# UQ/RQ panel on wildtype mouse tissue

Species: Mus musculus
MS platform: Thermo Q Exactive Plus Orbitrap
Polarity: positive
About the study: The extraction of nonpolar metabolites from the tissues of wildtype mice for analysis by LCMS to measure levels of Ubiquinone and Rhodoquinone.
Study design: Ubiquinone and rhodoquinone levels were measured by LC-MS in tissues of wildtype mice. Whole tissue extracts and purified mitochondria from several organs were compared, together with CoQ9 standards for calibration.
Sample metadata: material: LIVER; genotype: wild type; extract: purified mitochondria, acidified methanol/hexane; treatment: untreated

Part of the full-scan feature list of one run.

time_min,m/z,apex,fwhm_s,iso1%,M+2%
1.51,823.473,2.3e4,2,-,-
1.51,829.548,2.7e4,15,-,-
1.51,768.788,3.9e4,1,-,-
1.51,957.530,2.4e4,32,-,-
1.51,821.586,2.3e4,4,-,-
1.51,879.573,1.8e4,9,-,-
1.52,788.620,2.5e4,2,-,-
1.52,738.531,2.2e4,8,-,-
1.53,842.507,1.8e4,1,-,-
1.53,788.641,3.5e4,9,-,-
1.53,665.462,2.7e4,83,-,-
1.53,900.547,1.7e4,2,-,-
1.54,877.570,2.4e4,2,-,-
1.54,709.520,2.1e4,1,-,-
1.54,863.583,2.3e4,2,-,-
1.54,856.526,4.7e4,32,-,-
1.55,788.620,2.8e4,3,-,-
1.55,932.529,2.0e4,4,-,-
1.55,908.602,1.7e4,1,-,-
1.56,774.593,5.8e4,5,42,-
1.56,874.502,2.7e4,3,-,-
1.56,877.557,2.1e4,1,-,-
1.56,855.567,1.7e4,2,-,-
1.56,882.511,1.7e4,4,-,-
1.56,861.543,2.4e4,1,-,-
1.56,775.595,2.1e4,3,-,-
1.57,863.566,1.7e4,5,-,-
1.58,802.538,1.7e4,4,-,-
1.58,883.531,2.2e4,55,-,-
1.58,789.631,2.0e4,2,-,-
1.58,842.510,2.4e4,3,-,-
1.58,891.584,1.7e4,8,-,-
1.59,877.574,2.2e4,2,-,-
1.60,912.565,3.2e4,21,57,-
1.60,874.506,2.4e4,2,-,-
1.61,861.551,2.7e4,10,-,-
1.61,769.332,3.4e4,2,-,-
1.61,839.539,2.8e4,14,-,-
1.61,877.561,2.7e4,2,-,-
1.61,769.180,1.7e4,1,-,-
1.61,862.543,2.1e4,8,-,-
1.62,798.606,3.0e4,43,-,-
1.62,855.567,2.0e4,5,-,-
1.62,933.535,1.9e4,10,-,-
1.62,879.573,1.7e4,14,-,-
1.63,874.493,2.5e4,2,-,-
1.64,788.619,2.8e4,2,-,-
1.64,860.523,3.8e4,8,-,-
1.64,758.273,1.9e4,1,-,-
1.64,931.523,3.1e4,2,53,-
1.65,748.565,1.7e4,6,-,-
1.65,779.559,2.0e4,18,-,-
1.65,768.930,2.3e4,10,-,-
1.65,881.516,1.8e4,2,-,-
1.66,802.553,1.7e4,3,-,-
1.66,930.603,1.7e4,7,-,-
1.68,687.542,3.3e4,3,-,-
1.68,931.514,3.3e4,3,-,-
1.68,870.490,1.9e4,13,61,-
1.68,788.621,2.5e4,7,-,-
1.69,787.613,2.7e4,18,-,-
1.69,832.247,2.5e4,35,-,-
1.69,821.603,2.1e4,1,-,-
1.69,788.516,2.8e4,35,-,-
1.69,908.607,1.7e4,5,-,-
1.70,839.545,2.7e4,2,-,-
1.70,850.499,2.0e4,12,-,-
1.70,829.536,1.8e4,2,-,-
1.71,769.332,3.3e4,1,-,-
1.71,931.519,3.1e4,5,-,-
1.72,842.496,3.3e4,2,-,-
1.72,891.586,1.7e4,4,-,-
1.72,877.554,2.5e4,1,-,-
1.72,856.520,3.9e4,1,-,-
1.73,860.511,2.9e4,1,-,-
1.73,844.492,1.8e4,1,-,-
1.73,824.474,3.8e4,12,-,-
1.73,860.530,3.2e4,2,-,-
1.74,823.468,2.0e4,1,-,-
1.74,821.604,1.9e4,1,-,-
1.74,829.542,2.4e4,4,-,-
1.74,731.551,1.7e4,15,-,-
1.75,858.512,5.3e4,51,-,-
1.75,853.514,4.8e4,67,-,-
1.75,825.472,4.6e4,10,-,-
1.75,826.464,3.3e4,5,-,-
1.75,944.485,3.2e4,9,67,-
1.75,927.515,3.2e4,13,-,-
1.75,943.488,3.1e4,24,-,-
1.75,763.463,2.9e4,11,-,-
1.75,897.493,1.9e4,18,-,-
1.75,855.564,1.7e4,3,-,-
1.76,788.640,2.7e4,2,-,-
1.76,861.535,2.1e4,1,-,-
1.76,863.584,2.0e4,2,-,-
1.76,848.489,1.8e4,2,-,-
1.76,882.510,1.7e4,5,-,-
1.76,874.490,3.6e4,12,-,-
1.76,912.565,2.9e4,7,-,-
1.76,875.512,2.2e4,31,-,-
1.76,843.512,2.0e4,12,-,-
1.76,866.487,1.8e4,5,-,-
1.77,863.565,1.7e4,1,-,-
1.77,787.610,2.4e4,2,-,-
1.77,920.491,1.7e4,11,-,-
1.77,774.585,2.3e4,15,-,-
1.77,821.586,1.8e4,11,-,-
1.78,842.505,3.7e4,5,-,-
1.78,856.515,3.6e4,1,-,-
1.78,631.556,3.1e4,35,-,-
1.78,748.563,1.9e4,9,-,-
1.78,758.468,3.3e4,2,-,-
1.78,823.473,2.3e4,3,-,-
1.78,861.550,2.1e4,2,-,-
1.79,829.542,2.4e4,9,-,-
1.79,768.931,2.0e4,1,-,-
1.79,758.274,1.9e4,2,-,-
1.80,826.487,1.9e4,3,-,-
1.80,931.521,2.9e4,2,-,-
1.80,861.547,2.1e4,1,-,-
1.80,848.501,1.8e4,3,-,-
1.81,678.477,2.3e4,33,-,-
1.81,854.569,3.2e4,5,55,-
1.81,769.332,2.9e4,2,-,-
1.82,802.535,1.7e4,3,66,-
1.82,898.500,1.7e4,3,-,-
1.83,931.511,2.6e4,2,-,-
1.83,842.513,3.2e4,2,-,-
1.84,861.554,2.5e4,4,-,-
1.85,788.620,3.0e4,6,-,-
1.85,931.520,3.0e4,1,-,-
1.85,832.258,2.2e4,2,-,-
1.86,875.507,1.8e4,3,-,-
1.86,857.525,2.6e4,9,-,-
1.86,882.511,1.7e4,3,-,-
1.86,839.540,2.4e4,5,-,-
1.87,835.599,4.5e4,1,-,-
1.87,788.640,3.4e4,2,-,-
1.88,835.623,5.4e4,1,-,-
1.89,769.332,2.8e4,2,-,-
1.89,709.513,2.4e4,7,-,-
1.89,686.201,2.3e4,218,-,-
1.89,908.608,1.7e4,7,-,-
1.90,788.619,2.7e4,3,-,-
1.91,835.599,4.4e4,2,-,-
1.91,874.490,2.4e4,3,-,-
1.91,861.537,2.1e4,2,-,-
1.92,788.638,3.4e4,1,-,-
1.92,928.753,2.8e4,2,-,-
1.93,931.527,2.8e4,1,-,-
1.93,933.536,1.9e4,12,-,-
1.94,769.447,5.1e4,2,-,-
1.95,758.275,2.0e4,4,-,-
1.95,844.492,1.7e4,7,-,-
1.96,788.642,3.0e4,1,-,-
1.96,869.471,2.4e4,3,-,-
1.96,822.603,1.7e4,8,-,-
1.97,759.218,2.1e4,16,-,-
1.97,823.482,2.1e4,15,-,-
1.97,821.597,2.0e4,2,-,-
1.98,842.503,2.3e4,2,-,-
1.98,860.515,2.7e4,2,-,-
1.98,857.525,2.3e4,3,-,-
1.99,875.518,1.7e4,6,-,-
1.99,881.509,1.9e4,3,-,-
1.99,856.532,3.4e4,5,-,-
1.99,768.788,3.0e4,2,-,-
1.99,709.511,1.9e4,3,-,-
2.00,769.448,4.6e4,1,-,-
2.01,779.564,2.1e4,19,-,-
2.01,758.274,1.9e4,2,-,-
2.01,769.332,2.1e4,4,-,-
2.01,932.526,2.0e4,6,-,-
2.02,835.621,5.7e4,8,-,-
2.02,856.542,2.5e4,1,-,-
2.03,731.544,2.0e4,2,-,-
2.04,788.638,3.3e4,1,-,-
2.04,842.523,2.4e4,4,-,-
2.04,834.240,1.7e4,123,45,-
2.05,861.537,2.4e4,2,-,-
2.05,802.543,2.3e4,9,-,-
2.05,748.563,1.9e4,9,-,-
2.06,931.517,3.5e4,14,-,-
2.06,821.585,2.1e4,4,-,-
2.06,913.575,1.9e4,24,-,-
2.07,886.555,3.3e4,13,-,-
2.07,803.535,1.8e4,5,-,-
2.07,930.626,1.9e4,2,-,-
2.07,856.538,3.1e4,3,-,-
2.09,748.572,1.8e4,2,-,-
2.09,891.583,1.8e4,19,-,-
2.10,869.474,2.2e4,1,-,-
2.10,856.552,3.0e4,2,-,-
2.10,798.591,2.4e4,1,-,-
2.10,832.255,1.9e4,1,-,-
2.10,857.531,2.0e4,9,-,-
2.11,709.519,1.8e4,1,-,-
2.12,860.524,4.0e4,25,-,-
2.12,839.550,2.0e4,2,-,-
2.12,779.570,2.4e4,9,-,-
2.12,930.602,1.7e4,29,-,-
2.12,932.528,1.8e4,8,-,-
2.12,769.332,1.8e4,2,-,-
2.13,731.546,1.9e4,6,-,-
2.13,817.558,1.7e4,4,-,-
2.13,788.639,4.0e4,8,-,-
2.14,882.510,1.8e4,7,-,-
2.14,880.604,2.7e4,12,-,-
2.15,826.543,1.8e4,4,-,-
2.15,874.508,2.4e4,6,-,-
2.15,774.583,2.0e4,10,-,-
2.15,839.545,2.4e4,32,-,-
2.15,874.490,2.1e4,1,-,-
2.16,908.604,1.7e4,10,-,-
2.16,722.509,1.7e4,13,-,-
2.17,912.566,3.3e4,132,-,-
2.17,855.566,1.8e4,11,-,-
2.17,856.569,2.7e4,2,-,-
2.17,842.513,2.5e4,11,54,-
2.17,731.538,2.2e4,1,-,-
2.18,758.855,1.7e4,5,-,-
2.18,821.597,2.6e4,10,-,-
2.18,853.527,2.6e4,2,-,-
2.18,927.509,2.2e4,2,-,-
2.18,802.540,4.4e4,8,58,-
2.18,748.563,1.9e4,36,-,-
2.19,829.552,4.4e4,8,-,-
2.19,854.576,3.5e4,23,-,-
2.19,908.621,2.2e4,1,-,-
2.19,900.747,1.8e4,58,59,-
2.20,874.492,2.1e4,1,-,-
2.20,731.550,1.8e4,4,-,-
2.21,931.520,3.2e4,22,-,-
2.21,779.576,2.3e4,2,-,-
2.21,769.266,1.8e4,2,-,-
2.21,913.572,1.8e4,18,-,-
2.22,856.547,2.3e4,2,-,-
2.22,832.254,1.9e4,2,-,-
2.23,769.848,1.7e4,1,-,-
2.23,768.786,2.2e4,1,-,-
2.23,857.521,1.9e4,3,-,-
2.23,774.581,1.8e4,5,-,-
2.24,788.514,2.3e4,18,-,-
2.24,882.513,2.0e4,11,-,-
2.25,798.607,2.6e4,6,-,-
2.25,933.538,1.9e4,36,-,-
2.25,856.538,2.6e4,2,-,-
2.25,884.531,2.6e4,6,-,-
2.26,874.508,2.1e4,5,-,-
2.26,835.599,4.2e4,1,-,-
2.26,932.532,1.7e4,4,-,-
2.27,856.516,2.4e4,2,-,-
2.27,717.530,2.3e4,23,-,-
2.27,774.590,1.9e4,2,-,-
2.28,788.619,3.3e4,2,-,-
2.28,821.597,2.3e4,3,-,-
2.28,880.584,2.2e4,4,-,-
2.28,768.787,2.2e4,2,-,-
2.29,788.640,2.9e4,2,-,-
2.29,881.513,1.9e4,7,-,-
2.30,869.482,1.7e4,3,-,-
2.30,788.619,3.0e4,2,-,-
2.30,927.518,2.3e4,25,-,-
2.30,717.538,2.0e4,2,-,-
2.31,860.524,4.0e4,19,-,-
2.32,835.621,4.6e4,1,-,-
2.33,880.605,2.6e4,13,-,-
2.33,853.515,2.2e4,1,-,-
2.34,856.543,2.2e4,3,-,-
2.34,857.528,2.0e4,17,-,-
2.35,835.598,4.2e4,2,-,-
2.35,854.581,2.1e4,2,-,-
2.36,854.562,2.0e4,2,-,-
2.36,769.265,1.8e4,3,-,-
2.36,842.509,2.2e4,1,-,-
2.37,709.514,2.3e4,37,-,-
2.37,881.495,2.7e4,3,-,-
2.37,821.588,1.9e4,6,-,-
2.38,835.622,4.5e4,1,-,-
2.38,860.517,3.5e4,2,-,-
2.39,863.559,2.3e4,2,-,-
2.39,957.528,1.8e4,9,-,-
2.39,854.580,2.3e4,5,-,-
2.39,874.512,1.9e4,6,73,-
2.41,768.785,2.2e4,3,-,-
2.41,881.497,2.0e4,1,-,-
2.41,891.582,1.9e4,9,-,-
2.42,802.543,2.5e4,9,-,-
2.42,863.576,2.2e4,5,-,-
2.43,759.217,2.1e4,18,-,-
2.44,788.639,3.4e4,9,-,-
2.44,874.510,2.0e4,5,-,-
2.44,829.542,1.9e4,2,-,-
2.45,880.582,1.8e4,1,-,-
2.45,839.547,2.3e4,18,-,-
2.45,821.598,2.1e4,2,-,-
2.47,856.527,1.9e4,1,-,-
2.47,884.530,2.5e4,12,-,-
2.48,821.591,2.0e4,1,-,-
2.49,853.527,2.4e4,5,-,-
2.49,856.537,1.9e4,1,-,-
2.49,881.511,1.7e4,2,-,-
2.50,832.246,2.3e4,43,-,-
2.50,788.515,2.1e4,4,-,-
2.51,788.640,3.0e4,2,-,-
2.52,835.597,4.5e4,3,-,-
2.52,842.521,2.4e4,12,-,-
2.52,821.597,2.1e4,3,-,-
2.52,868.494,2.0e4,2,-,-
2.52,768.785,2.3e4,3,-,-
2.52,881.508,2.0e4,1,-,-
2.53,788.617,3.1e4,1,-,-
2.53,798.607,2.9e4,14,-,-
2.53,884.538,2.1e4,3,-,-
2.53,913.571,1.9e4,11,-,-
2.53,874.503,1.7e4,2,-,-
2.53,908.603,2.0e4,16,-,-
2.54,606.466,2.2e4,8,74,-
2.54,863.576,1.9e4,2,-,-
2.54,886.557,2.9e4,3,-,-
2.55,821.587,2.1e4,2,-,-
2.55,863.560,2.0e4,7,-,-
2.55,957.526,1.8e4,15,-,-
2.55,759.216,2.2e4,23,-,-
2.56,835.622,4.7e4,3,-,-
2.56,853.539,2.0e4,2,-,-
2.56,884.528,2.5e4,9,-,-
2.56,881.503,2.3e4,2,-,-
2.56,868.475,2.1e4,1,-,-
2.58,822.482,1.7e4,2,-,-
2.58,835.598,5.0e4,2,-,-
2.58,908.628,2.0e4,1,-,-
2.58,863.571,2.0e4,1,-,-
2.58,731.550,1.8e4,10,-,-
2.58,854.582,2.7e4,1,-,-
2.59,774.580,2.1e4,20,-,-
2.59,779.575,3.4e4,22,-,-
2.59,788.512,2.0e4,3,-,-
2.60,931.519,3.3e4,81,-,-
2.60,881.497,2.4e4,1,-,-
2.60,763.594,1.9e4,8,-,-
2.60,929.761,2.7e4,4,-,-
2.60,842.531,2.5e4,2,-,-
2.60,874.526,2.0e4,1,-,-
2.60,863.561,1.7e4,2,-,-
2.61,768.322,2.3e4,9,-,-
2.61,942.486,2.3e4,6,-,-
2.61,758.855,2.1e4,12,-,-
2.61,789.620,1.9e4,2,-,-
2.61,789.638,2.2e4,2,-,-
2.62,852.543,5.5e4,4,58,-
2.62,856.589,4.2e4,6,-,-
2.62,826.543,2.4e4,5,54,-
2.62,881.491,2.1e4,2,-,-
2.62,855.566,2.1e4,6,-,-
2.62,758.342,1.7e4,10,-,-
2.62,854.574,4.2e4,6,-,-
2.62,798.605,2.8e4,2,-,-
2.62,620.518,2.6e4,1,-,-
2.62,758.275,2.3e4,6,-,-
2.62,755.549,3.0e4,6,-,-
2.62,848.543,2.7e4,3,-,-
2.62,821.598,2.7e4,8,-,-
2.63,929.775,2.7e4,3,-,-
2.63,842.522,2.7e4,37,-,-
2.63,844.516,2.3e4,7,-,-
2.63,868.495,2.1e4,20,-,-
2.63,900.747,1.9e4,14,-,-
2.63,933.540,1.9e4,5,-,-
2.63,916.528,1.8e4,4,-,-
2.63,858.500,3.9e4,6,-,-
2.63,788.511,2.1e4,3,-,-
2.64,880.606,2.3e4,3,-,-
2.64,879.586,1.9e4,1,-,-
2.65,798.584,2.5e4,1,-,-
2.65,857.567,2.0e4,1,-,-
2.65,860.519,3.6e4,8,-,-
2.65,932.524,1.7e4,7,-,-
2.66,853.536,2.4e4,4,-,-
2.66,857.533,2.1e4,5,-,-
2.66,863.572,2.0e4,3,-,-
2.66,852.528,3.8e4,2,-,-
2.67,832.247,2.1e4,12,-,-
2.67,908.602,1.9e4,2,-,-
2.67,722.507,1.8e4,14,-,-
2.68,942.489,1.8e4,3,-,-
2.68,891.594,1.9e4,1,-,-
2.68,652.536,3.4e4,24,-,-
2.70,908.626,2.0e4,1,-,-
2.70,755.557,1.9e4,8,-,-
2.70,881.513,2.0e4,2,-,-
2.72,927.508,2.3e4,1,-,-
2.72,858.515,3.9e4,2,-,-
2.72,798.608,2.9e4,11,-,-
2.72,882.507,1.8e4,1,-,-
2.73,863.576,2.0e4,2,-,-
2.73,884.537,2.3e4,2,-,-
2.73,862.541,1.7e4,13,-,-
2.74,881.491,2.3e4,2,-,-
2.75,856.556,2.1e4,2,-,-
